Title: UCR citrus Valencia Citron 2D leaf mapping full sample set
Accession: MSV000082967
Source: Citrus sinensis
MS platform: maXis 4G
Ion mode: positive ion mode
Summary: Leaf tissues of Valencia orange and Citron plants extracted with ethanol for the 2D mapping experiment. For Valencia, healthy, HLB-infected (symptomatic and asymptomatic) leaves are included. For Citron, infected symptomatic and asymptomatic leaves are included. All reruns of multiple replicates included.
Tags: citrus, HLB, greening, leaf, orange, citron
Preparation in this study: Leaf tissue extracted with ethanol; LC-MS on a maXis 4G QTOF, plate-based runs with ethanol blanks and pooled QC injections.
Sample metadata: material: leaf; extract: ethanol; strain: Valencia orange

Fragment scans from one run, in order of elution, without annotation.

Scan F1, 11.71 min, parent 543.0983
543.1027/100.00
541.1144/6.43
540.4073/3.33
540.2169/3.09
539.4182/3.81
537.2388/3.33
518.7708/5.95
508.1021/5.00
505.1045/6.43
495.8409/2.86
422.1849/6.43
401.8272/4.76
372.8315/3.81
359.0353/4.28
300.0619/10.71
284.8104/4.05
283.2687/14.76
263.1263/5.47
248.9901/3.57
243.0629/6.90
224.0563/2.62
223.0599/12.62
214.1642/7.38
200.9470/3.81
192.0087/7.62
186.9662/2.86
169.8890/4.76
149.0438/4.05

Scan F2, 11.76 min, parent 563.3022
563.3004/100.00
560.3736/2.38
540.2654/1.96
536.3172/3.36
535.8673/2.59
535.2984/6.38
535.2640/4.63
519.2280/1.89
507.2795/2.31
474.2274/2.10
473.2425/1.68
462.2694/2.03
461.2327/2.73
461.1901/1.68
448.2299/2.31
447.2150/14.09
436.2559/1.61
435.2525/10.23
434.2500/5.68
433.2001/7.15
420.2421/1.75
419.2163/4.28
419.1831/1.89
416.2056/2.24
405.2068/4.90
348.1340/1.54
242.8368/1.82
221.0465/1.61

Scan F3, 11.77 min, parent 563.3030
563.3021/100.00
560.3855/3.74
535.3049/10.46
513.7080/1.90
508.2703/1.72
507.2761/2.02
505.2486/1.84
490.2897/1.66
463.2380/1.43
461.2382/3.15
459.1998/1.61
449.2159/2.67
447.3461/1.66
447.2164/17.48
435.2553/3.57
434.2482/1.72
433.2433/2.67
433.1889/3.86
432.1975/1.90
429.2900/1.49
419.2281/2.50
419.1825/1.90
405.2070/1.78
404.2022/2.73
394.8803/1.66
391.1969/1.96
317.1759/1.49
191.1035/1.84

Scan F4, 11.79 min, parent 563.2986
563.3013/100.00
561.7757/3.86
560.3853/2.41
559.1837/2.41
536.3021/5.40
535.3115/6.17
516.5068/2.89
506.2795/2.60
504.1084/2.22
473.2556/2.41
461.2317/3.28
449.9985/2.31
448.2439/4.44
447.2158/5.88
435.2487/8.29
433.1989/3.96
423.8755/2.22
421.1751/2.31
420.2316/3.38
419.2248/2.12
405.2118/4.44
375.1601/2.12
334.9313/2.22
294.1093/2.12
285.0471/3.76
282.2743/2.12
231.0866/2.80
216.0078/2.31

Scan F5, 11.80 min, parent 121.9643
121.9643/100.00
100.9549/7.41
100.5096/11.85

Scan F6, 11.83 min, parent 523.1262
523.1254/100.00
521.4153/6.57
521.3709/3.56
521.2596/3.56
513.3919/5.63
504.1370/4.32
443.4193/3.75
355.0553/3.75
351.8003/4.32
307.7347/5.07
300.0317/5.07
291.2223/5.07
286.9993/3.94
283.2679/5.25
281.0553/5.44
264.8420/4.13
230.0244/4.69
226.0461/4.50
216.0042/4.88
209.0013/4.13
208.9341/6.94
194.0168/5.44
183.0525/5.44
179.1383/4.32
173.9927/4.88
152.0802/8.26
109.0971/4.13
102.0890/4.69

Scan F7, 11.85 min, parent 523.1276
523.1274/100.00
520.4114/0.79
519.1895/1.02
508.8454/1.64
447.7545/0.85
447.4333/1.02
431.0843/0.96
411.8952/0.91
394.9882/0.62
385.8196/1.47
366.1099/0.96
363.0279/1.02
301.0586/1.02
298.3143/1.36
284.2631/1.59
271.2810/0.91
270.2653/1.30
227.0346/1.30
227.0192/1.02
225.0478/1.42
223.0640/3.96
140.9779/1.36
90.9759/1.42
83.0817/1.59

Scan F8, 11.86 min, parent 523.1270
523.1271/100.00
520.2987/1.82
495.8334/0.97
481.7079/1.14
481.2543/1.02
471.2951/1.42
456.8104/1.42
445.7187/1.19
439.2705/1.14
432.0773/1.08
431.8148/1.59
391.0194/0.85
364.9968/0.91
361.9823/0.80
345.9390/1.02
338.1640/0.91
286.9493/1.48
285.8936/1.65
283.2683/2.67
281.0486/1.02
270.2857/1.82
267.0087/1.31
237.9420/1.02
227.0399/1.65
188.9059/1.59
175.9883/1.31
168.0347/0.91
135.0785/1.48

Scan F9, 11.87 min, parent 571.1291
571.1287/100.00
569.2622/1.30
564.3054/1.73
551.1510/1.15
544.0969/1.37
543.1023/7.28
505.0999/3.75
445.8933/1.15
442.8945/1.30
436.8298/1.73
432.1073/1.44
429.2729/1.15
405.3252/1.37
388.2797/1.88
326.9944/1.15
300.0797/1.15
299.0587/1.44
285.9613/1.73
283.0484/1.23
224.0721/1.30
201.0402/1.88
185.1262/2.09
173.0784/1.23
140.9583/1.37
115.1189/2.45
115.0629/1.95
87.9772/1.23
80.9465/1.37

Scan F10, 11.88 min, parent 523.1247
523.1271/100.00
520.2000/7.52
503.0960/21.06
477.4114/9.77
381.2950/8.65
379.2903/7.52
363.2808/10.15
363.1757/6.77
346.9709/8.65
344.9768/6.77
308.1067/7.14
301.0627/10.90
300.0591/7.89
299.0635/20.68
293.1054/8.27
283.2630/7.52
281.0498/15.42
279.1198/7.14
266.9906/6.77
226.0442/8.65
223.0652/15.42
215.9965/7.14
209.0013/13.16
201.0670/6.77
190.0089/6.77
185.8867/9.77
167.0604/6.39
95.0814/8.65

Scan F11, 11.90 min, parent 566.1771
564.2988/21.64
563.2990/40.31
543.0955/58.94
541.0961/18.65
520.2535/17.16
504.1090/21.64
503.1212/41.80
503.0770/24.62
466.9330/20.90
436.3180/14.93
416.0374/14.93
415.0368/23.88
362.9902/14.93
344.9784/15.67
335.8606/15.67
300.0588/38.79
299.0620/100.00
281.2656/15.67
281.0508/30.59
271.8921/14.18
265.0194/14.18
244.2213/29.10
223.0634/16.42
207.0305/14.18
178.9574/20.90
173.9863/13.43
149.0461/23.88
147.0641/14.18

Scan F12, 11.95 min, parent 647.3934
647.3902/100.00
645.4780/7.32
590.3575/3.66
587.3672/3.47
576.2808/3.85
568.1665/5.01
547.6321/2.51
513.2863/2.70
509.3192/2.31
495.7061/4.43
477.3085/3.27
461.1941/3.47
402.7211/5.97
353.7903/2.70
347.0298/3.08
328.1446/4.05
323.9902/4.05
311.1426/3.85
273.9515/3.85
254.9675/3.85
237.1054/4.62
196.0748/7.13
188.9993/2.89
185.0508/5.20
175.0340/4.82
142.9287/3.27

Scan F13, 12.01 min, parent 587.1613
587.1612/100.00
585.4948/8.26
585.2308/11.93
585.1011/10.09
514.1517/5.51
506.1048/6.88
504.0932/12.38
466.7292/11.01
447.0951/8.26
416.0191/5.96
395.0361/11.47
373.0993/13.76
357.0712/7.34
356.0726/10.09
345.9764/9.63
337.9002/9.17
335.8601/9.63
301.0621/10.55
300.0811/9.63
299.0574/38.99
298.9530/6.42
282.0417/11.47
267.0147/7.34
198.0676/13.76
195.9651/6.88
167.0446/9.17
95.0822/9.63
91.0546/16.97

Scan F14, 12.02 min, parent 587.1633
587.1639/100.00
572.5373/4.83
559.3943/3.86
522.1362/4.03
505.1215/8.53
473.2275/4.03
445.3134/4.99
418.0416/4.35
417.0378/5.47
372.1192/4.67
359.0440/4.83
355.0215/4.03
317.8212/3.22
316.9173/5.47
300.0550/4.35
299.0570/7.41
283.0293/4.51
282.0475/4.19
268.2516/3.54
257.1799/3.70
227.0320/3.38
213.1578/6.12
199.0335/3.54
198.1667/4.67
173.9801/4.35
167.0508/4.03
164.9208/3.22
149.0721/3.70

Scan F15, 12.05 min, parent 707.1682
707.1675/100.00
705.4751/0.92
448.1165/0.85
447.1129/3.05
446.1192/0.91
432.0880/1.07
431.0924/1.26
430.0840/0.97
374.0974/1.61
373.0999/2.34
372.1021/3.01
371.1011/2.33
359.0568/0.84
357.0676/1.38
356.0696/0.88
355.0697/1.60
300.0624/1.44
299.0659/1.74
285.0068/1.09
281.0464/0.77
227.0430/0.79
226.0358/0.72
225.0624/1.04
225.0444/1.40
224.0564/1.36
223.0600/3.10
207.0281/0.76
167.0545/0.88

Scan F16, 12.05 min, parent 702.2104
445.1278/21.52
429.0866/16.33
373.0946/21.07
372.0983/23.06
371.0971/100.00
360.0324/8.86
359.0248/52.83
357.0672/14.66
356.0664/25.49
355.0690/85.50
301.0580/15.88
300.0599/11.60
299.0589/60.60
297.0794/11.76
286.0009/18.32
285.0108/38.77
283.0227/8.55
282.0513/11.15
281.0498/16.94
267.9981/9.62
267.0043/21.37
227.0245/8.25
226.0371/8.70
225.0427/41.38
224.0593/12.52
223.0614/48.71
207.0361/12.52
149.0424/11.30

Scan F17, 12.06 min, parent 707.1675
707.1681/100.00
448.1091/0.91
447.1180/2.54
446.1155/1.09
445.1141/1.51
431.0860/1.55
430.0914/0.95
429.0842/1.24
374.0957/1.56
373.0966/4.76
372.1004/2.75
371.1023/3.14
361.0262/1.04
360.0253/1.03
357.0640/1.56
356.0706/2.51
355.0674/1.72
301.0601/2.24
300.0578/0.80
299.0582/1.80
297.0807/0.90
287.0013/0.97
285.0125/0.95
268.9965/0.75
266.9934/0.94
225.0455/1.22
223.0643/1.58
167.0522/1.24

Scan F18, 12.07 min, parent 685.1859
682.1996/21.35
447.1173/18.86
445.1305/71.19
430.0988/14.94
429.0881/40.58
373.1065/14.59
372.0971/28.47
371.1018/100.00
360.0238/26.68
359.0240/42.70
356.0721/28.47
355.0659/89.70
341.0231/22.78
300.0667/19.57
299.0617/85.74
286.0052/21.70
285.0064/41.63
268.9860/25.63
268.0039/18.51
266.9941/14.94
265.0201/14.59
226.0459/29.54
225.0420/65.48
224.0618/17.80
223.0637/60.50
209.0092/30.25
167.0550/34.16
147.0627/17.08

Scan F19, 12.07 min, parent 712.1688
712.1633/7.00
710.1685/38.13
709.1669/100.00
708.1718/12.81

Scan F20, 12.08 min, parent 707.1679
707.1663/100.00
448.1161/1.36
447.1215/2.47
445.1164/1.64
431.0901/1.36
430.0862/0.81
429.0922/1.04
387.2449/0.77
374.0924/0.85
373.0983/2.17
372.0938/1.13
371.1035/2.30
359.0274/1.21
358.0700/0.96
357.0583/0.98
356.0753/2.32
355.0705/1.75
301.0606/0.85
300.0556/1.04
299.0584/1.11
297.0752/1.45
287.0085/1.53
285.0088/1.70
281.0561/1.73
268.9969/0.77
225.0406/1.41
223.0629/2.04
186.1224/1.17

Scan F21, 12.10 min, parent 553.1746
553.1733/100.00
551.6274/6.27
551.5242/1.52
551.3535/1.90
550.6276/21.18
550.1520/1.61
548.6588/1.81
536.7321/2.75
509.2679/1.33
492.3908/2.28
488.8684/1.33
480.2896/1.61
411.0469/2.18
409.2307/1.42
382.1181/1.52
368.8371/1.52
326.9586/1.90
301.0529/1.42
285.0111/2.09
282.0346/2.47
277.2095/2.18
248.9172/1.71
225.0378/1.52
215.9896/1.61
195.9671/1.52
170.0536/2.75
169.0837/2.09
125.0936/3.32

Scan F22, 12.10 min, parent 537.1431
537.1457/100.00
535.3452/3.17
535.2193/5.01
471.7696/6.86
431.0433/3.69
416.7302/4.22
384.7124/4.22
374.1000/13.45
357.0611/5.54
294.1188/3.43
292.1338/5.80
288.0068/4.75
282.2878/6.34
262.9893/3.69
247.0525/8.44
227.0445/8.71
226.0423/5.80
225.0353/5.80
221.0726/4.75
216.9723/10.03
211.0142/7.12
196.9774/3.69
187.1075/4.75
168.0337/3.17
109.0596/5.28
97.0996/6.07

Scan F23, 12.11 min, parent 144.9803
144.9801/36.28
131.9613/13.89
123.9638/13.45
121.9648/100.00

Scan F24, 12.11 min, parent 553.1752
553.1745/100.00
551.6276/3.40
551.5123/1.42
551.4177/1.26
551.2708/1.58
550.6317/2.13
550.2711/1.74
550.1241/1.82
528.1429/1.42
507.9478/1.03
488.9703/1.82
401.7276/1.50
385.7332/0.95
384.7230/1.11
368.9506/1.58
365.0753/2.21
312.8993/1.42
291.1163/1.50
282.2734/1.74
268.2226/1.90
263.1280/1.34
233.1707/1.74
229.0211/1.82
217.0006/2.53
216.0064/1.66
198.0810/2.13
197.0876/1.50
154.0894/1.34

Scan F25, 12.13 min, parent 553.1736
553.1757/100.00
551.6312/15.36
551.1350/2.30
550.9203/4.80
550.6261/10.94
546.9587/3.45
541.0040/3.07
539.7560/3.26
530.6755/2.88
527.9879/4.22
505.7693/3.45
460.2208/4.42
454.7318/3.45
452.3711/4.99
423.7845/3.84
405.1631/3.65
384.7358/3.65
384.0220/2.30
383.2450/2.69
381.9662/4.42
321.2484/2.69
311.2899/4.22
310.3046/4.61
295.9401/3.84
282.2923/5.18
272.9806/5.37
216.0060/3.84

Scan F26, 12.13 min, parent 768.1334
768.1296/100.00
748.5268/4.29
707.1860/6.93
707.1348/7.59
677.4558/5.28
662.4866/5.28
636.8222/6.93
595.4435/6.60
584.1052/5.61
582.0928/4.95
566.0750/5.61
552.2239/6.27
548.9095/5.61
540.1531/5.28
493.3003/8.25
431.1635/6.93
404.9583/5.94
398.9622/4.95
371.2360/5.28
360.0692/5.61
358.8012/6.27
351.9049/8.91
349.1857/5.28
346.9674/5.61
314.2108/5.94
184.8864/6.27
158.1230/8.91
115.9719/6.27

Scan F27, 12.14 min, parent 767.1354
767.1350/100.00
765.0377/3.41
763.2689/3.73
752.5953/3.26
737.4923/3.57
726.5446/4.19
703.0164/3.57
580.0980/3.11
579.1220/3.26
546.6123/3.26
511.3837/4.66
476.9978/3.26
455.2676/4.35
440.7120/3.26
375.9164/4.04
371.0956/3.26
359.0510/5.28
345.9830/3.11
342.9949/4.04
300.0614/3.73
265.1791/5.44
250.0557/3.41
239.1013/4.81
223.0674/3.41
190.9018/3.88
175.1334/4.19
167.0513/3.73
80.9446/4.81

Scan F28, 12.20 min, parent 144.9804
144.9814/21.89
131.9595/18.70
123.9617/8.75
121.9647/100.00

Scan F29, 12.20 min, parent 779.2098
779.2126/100.00
777.4730/3.43
633.9139/2.86
495.7641/2.74
447.1145/4.57
446.1349/4.34
445.1664/4.46
445.1252/3.54
442.3009/3.20
432.0867/4.46
430.0952/3.20
375.1004/4.23
374.0991/2.86
373.0979/6.97
372.0988/9.60
371.0971/16.69
356.0561/5.37
355.0678/7.54
305.0185/2.74
301.0622/3.77
299.0705/4.80
298.0825/3.20
286.0014/3.20
285.0093/6.06
240.9523/4.00
225.0398/9.03
223.0761/3.09
167.0573/4.00

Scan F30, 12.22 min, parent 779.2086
779.2083/100.00
468.9559/2.93
447.1102/10.85
446.1170/3.96
445.1137/4.34
432.0879/3.40
431.0919/2.83
429.0829/3.02
373.1042/10.28
372.0967/5.47
371.0940/7.36
360.0301/3.40
357.0659/4.24
356.0826/4.81
356.0526/3.68
355.0703/5.76
300.0620/4.53
299.0606/5.28
298.0801/4.06
297.0793/2.93
287.0033/4.06
281.0496/3.87
276.1384/2.74
268.0051/2.83
265.0289/3.87
225.0546/3.78
224.0525/2.74
184.0725/2.74

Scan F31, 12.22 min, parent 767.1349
767.1353/100.00
765.4293/4.88
764.5226/5.15
764.2784/5.96
763.3549/5.15
719.4901/6.23
604.8005/8.13
579.4039/4.61
453.0945/4.61
429.0777/5.15
420.9853/8.67
418.9997/5.42
402.9770/4.88
373.0952/12.73
300.0678/8.13
299.0666/5.96
298.0927/5.15
284.0615/4.88
239.1058/7.86
235.0287/5.96
223.0736/5.69
221.1050/4.06
211.0626/5.96
202.0336/4.88
181.9193/7.32
159.0730/5.96
149.0632/4.88
107.0818/5.15

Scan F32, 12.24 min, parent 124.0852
124.0856/100.00
115.9626/1.26
96.0398/1.40
83.0591/3.23

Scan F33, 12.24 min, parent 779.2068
779.2032/100.00
739.5050/4.63
575.9118/4.79
551.2197/4.47
446.7245/5.59
446.1207/9.58
375.0794/6.55
374.1096/5.91
373.0993/15.01
372.0993/15.65
371.1002/10.22
361.0141/8.78
359.0354/5.43
358.0719/5.43
357.0575/6.07
356.0716/6.87
355.0688/20.45
342.0175/7.82
300.0620/12.94
299.0724/6.55
298.0786/7.03
287.0068/6.87
284.9953/10.38
281.0525/4.79
266.9986/15.01
225.0380/10.06
224.0526/4.63
207.0282/10.38

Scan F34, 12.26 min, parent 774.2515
770.4936/13.59
711.9880/10.98
447.1204/15.61
446.1133/15.03
445.1179/55.76
432.0674/13.59
374.0849/12.14
373.1042/23.69
372.1021/35.25
371.0996/100.00
359.0242/34.96
356.0716/19.08
355.0687/98.54
341.0240/27.17
301.0604/11.85
300.0614/15.61
299.0598/78.03
297.0843/16.48
286.0066/13.29
285.0085/32.67
283.0285/10.41
281.0528/11.85
268.9761/18.21
266.9997/26.59
239.1044/16.48
225.0425/45.65
223.0616/21.09
167.0570/11.27

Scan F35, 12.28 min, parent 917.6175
790.0125/12.35
779.2125/13.89
749.4296/18.82
694.3669/16.36
693.3545/14.20
693.3365/14.82
677.9641/20.37
675.3518/20.06
638.3038/20.98
581.2295/16.98
528.2964/21.30
527.2938/100.00
472.2348/14.82
471.2323/38.89
416.1723/27.15
415.1779/48.75
299.9252/15.73
267.1210/12.66
259.1652/13.27
250.9109/14.82
247.9293/14.82
219.1748/37.04
201.0820/12.04
185.9467/15.43
164.1104/12.04
163.1124/79.00
150.0586/12.35
147.0804/11.73

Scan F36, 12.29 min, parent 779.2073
779.2047/100.00
504.1075/2.76
448.1186/4.87
447.1183/8.89
446.1198/4.78
445.1160/4.45
431.0867/3.88
429.0890/3.37
374.0942/7.17
373.0981/16.61
372.0996/19.85
371.0985/13.39
361.0249/3.04
359.0251/4.64
357.0612/5.85
356.0728/6.18
355.0708/5.62
301.0634/4.40
300.0601/3.93
299.0638/7.77
298.0797/3.65
297.0732/4.64
287.0109/6.04
285.0077/8.10
281.0502/3.23
226.0412/5.52
225.0416/7.91
223.0637/4.68

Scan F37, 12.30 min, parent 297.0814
285.0487/35.94
285.0216/18.75
284.0214/31.25
283.9004/45.31
283.0443/85.94
282.0459/37.50
281.0537/34.38
277.9966/35.94
268.9865/34.38
267.9882/25.00
267.0058/60.94
265.0999/26.56
265.0279/42.19
248.9765/45.31
233.8975/29.69
229.0142/25.00
225.0423/100.00
225.0169/21.88
209.9579/25.00
209.0066/26.56
207.0308/51.56
205.0182/25.00

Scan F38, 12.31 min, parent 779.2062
779.2074/100.00
447.1180/4.64
446.1160/4.01
445.1174/5.15
431.0909/5.66
430.0716/4.01
374.1021/6.04
373.1056/7.25
372.1018/15.71
371.0960/12.98
360.0349/3.88
359.0295/4.07
357.0634/6.87
356.0692/8.84
355.0692/7.76
300.0652/4.64
299.0593/12.02
297.0796/4.96
287.0017/4.71
286.0055/4.01
285.0039/4.83
281.0500/5.98
267.9977/4.96
266.9981/6.30
226.0408/5.98
225.0516/7.32
223.0628/7.44
221.0832/4.39

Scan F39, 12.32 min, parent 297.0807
284.0355/20.39
283.0290/100.00
281.0526/26.76
269.9635/11.46
268.9958/12.10
268.0139/16.56
266.9977/28.03
265.0164/26.12
251.9893/7.64
250.9754/13.38
229.0116/17.83
227.0204/30.57
225.0416/46.51
223.0217/10.83
209.0177/12.74
205.0190/10.83
194.9812/23.57
192.9798/16.56
190.9987/15.28

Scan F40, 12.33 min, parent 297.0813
285.0357/18.10
284.0273/48.27
283.0255/100.00
282.0483/43.12
281.0465/75.00
268.9893/26.73
268.0113/30.18
266.9992/53.47
265.0149/34.47
258.0158/22.41
249.9847/23.28
249.0194/17.24
225.0462/22.41
211.0014/20.69
210.0247/16.38
209.0077/16.38
192.9726/18.10
190.9964/15.52
113.0571/37.94

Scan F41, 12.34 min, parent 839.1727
839.1704/100.00
836.2156/17.38
781.2307/16.77
779.2062/14.03
493.3117/9.15
447.1196/10.36
446.1183/9.45
373.1031/17.69
372.1066/19.20
371.1007/25.61
359.0333/11.28
357.0651/15.55
356.0737/31.71
355.0768/10.67
301.0988/10.97
301.0646/10.97
299.0623/23.78
297.0793/12.19
285.0019/23.78
283.0539/8.84
281.0429/10.36
226.0388/10.67
225.0406/25.29
224.0584/9.15
223.0642/32.93
167.0558/8.84
133.0069/8.84
80.9472/15.25

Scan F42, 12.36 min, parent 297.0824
283.0273/71.24
281.0530/39.99
268.9957/21.25
268.0268/23.75
266.9972/53.76
265.0168/41.26
264.9752/35.01
248.9837/22.50
228.0401/23.75
226.0363/30.00
225.0466/42.50
209.0131/100.00
191.9728/25.00
175.0692/23.75
164.9869/26.25
160.9553/23.75

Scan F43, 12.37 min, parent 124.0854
124.0858/100.00
124.0372/1.43
123.9601/17.86
123.0921/5.95

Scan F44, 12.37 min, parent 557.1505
557.1521/100.00
554.1937/3.22
448.1145/2.80
375.0966/2.39
375.0662/2.70
373.0907/7.48
372.1772/2.70
372.0956/2.91
357.8520/2.70
357.0636/6.13
356.0764/3.01
355.0684/3.95
301.0518/4.05
300.0609/4.36
299.0938/2.60
297.0818/2.91
287.0011/7.68
286.0122/2.60
282.0772/3.43
239.0989/2.80
225.0574/3.63
225.0356/3.12
224.0829/2.60
223.0469/2.91
221.0727/3.53
209.0299/3.01
207.0284/3.01
178.0175/2.49

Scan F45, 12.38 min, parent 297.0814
295.1536/13.43
283.0313/54.49
282.7147/8.95
281.0512/100.00
267.9961/8.95
267.0003/36.57
266.0236/17.16
265.0180/8.95
263.8874/14.93
250.9799/13.43
248.9839/37.30
247.0145/12.68
229.9704/16.42
227.0560/13.43
227.0171/18.65
225.0432/96.29
209.0141/16.42
205.0175/26.12
196.9975/14.93
193.9790/40.31
151.0219/17.91
91.0562/14.18

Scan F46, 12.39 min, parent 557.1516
557.1512/100.00
431.0883/2.34
375.0909/1.92
373.0941/5.93
372.0984/2.46
371.1086/2.40
361.0237/1.62
358.0655/4.14
357.0720/4.49
356.0765/2.94
355.0698/2.64
301.0740/2.46
301.0384/1.74
300.0622/1.80
287.0025/1.62
285.0186/2.34
281.0551/2.22
273.9671/1.56
266.9825/1.80
250.9888/1.50
241.0856/1.44
228.0018/1.80
226.0438/2.10
225.0437/2.04
224.0800/1.92
224.0597/1.74
216.9988/1.62
163.0542/1.98

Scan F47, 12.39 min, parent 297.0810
283.0305/60.50
282.0527/39.50
281.0497/100.00
281.0045/30.86
276.9022/23.46
275.9098/17.29
267.9904/30.86
266.9988/96.29
266.9540/41.97
265.0292/50.63
254.9636/17.29
248.9864/39.50
229.0056/17.29
225.0426/76.56
210.0080/22.22
209.0066/29.64
207.1386/33.33
205.0131/32.10

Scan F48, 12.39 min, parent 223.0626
209.9998/64.74
209.0401/52.95
209.0122/70.58
207.0303/100.00
200.9649/64.74
190.9820/47.08
187.9607/61.79
164.0858/73.53
163.8945/91.21
142.9636/47.08
113.9368/64.74

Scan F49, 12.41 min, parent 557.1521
557.1523/100.00
467.8674/3.39
446.1165/3.39
377.0991/3.07
373.1072/9.53
371.0987/3.07
358.0877/5.01
357.0622/6.95
330.2789/3.88
301.0221/3.39
300.0537/5.17
299.0789/3.39
298.0637/5.98
289.0023/4.68
287.0009/3.56
271.0005/4.36
266.9937/4.36
240.0944/3.72
239.0921/3.07
228.0233/2.91
227.0405/3.56
227.0190/3.56
225.0614/9.05
225.0397/5.01
183.8658/3.56
160.9777/4.85
151.0062/4.20
140.0749/5.17

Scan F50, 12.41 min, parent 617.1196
617.1184/100.00
612.2612/2.31
604.9142/2.87
557.1492/4.22
501.3727/3.11
373.0966/3.74
357.0674/10.75
356.0850/3.19
355.0742/5.26
302.0580/3.66
301.0649/4.30
299.0607/8.20
298.0867/2.23
297.1479/3.03
286.0001/2.79
284.9926/2.47
282.0553/1.99
268.9923/2.07
267.9989/3.34
227.0371/2.63
226.0423/3.19
225.0392/7.24
224.0678/2.55
223.0629/5.49
211.0110/1.99
207.0342/1.99
128.9892/2.55
92.0568/2.63

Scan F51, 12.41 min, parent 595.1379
593.1769/8.69
357.0649/23.16
356.0667/8.18
355.0704/63.48
301.0595/15.77
300.0621/12.77
299.0616/100.00
298.0865/10.48
297.0825/30.83
285.0109/13.07
283.0293/25.34
282.0529/4.79
281.0527/24.26
268.9844/8.88
266.9942/12.27
266.0219/6.59
265.0212/9.58
248.9917/4.19
228.0233/5.09
227.0353/9.58
225.0436/35.84
223.0632/40.21
208.0332/4.49
207.0343/7.68
91.0560/5.99
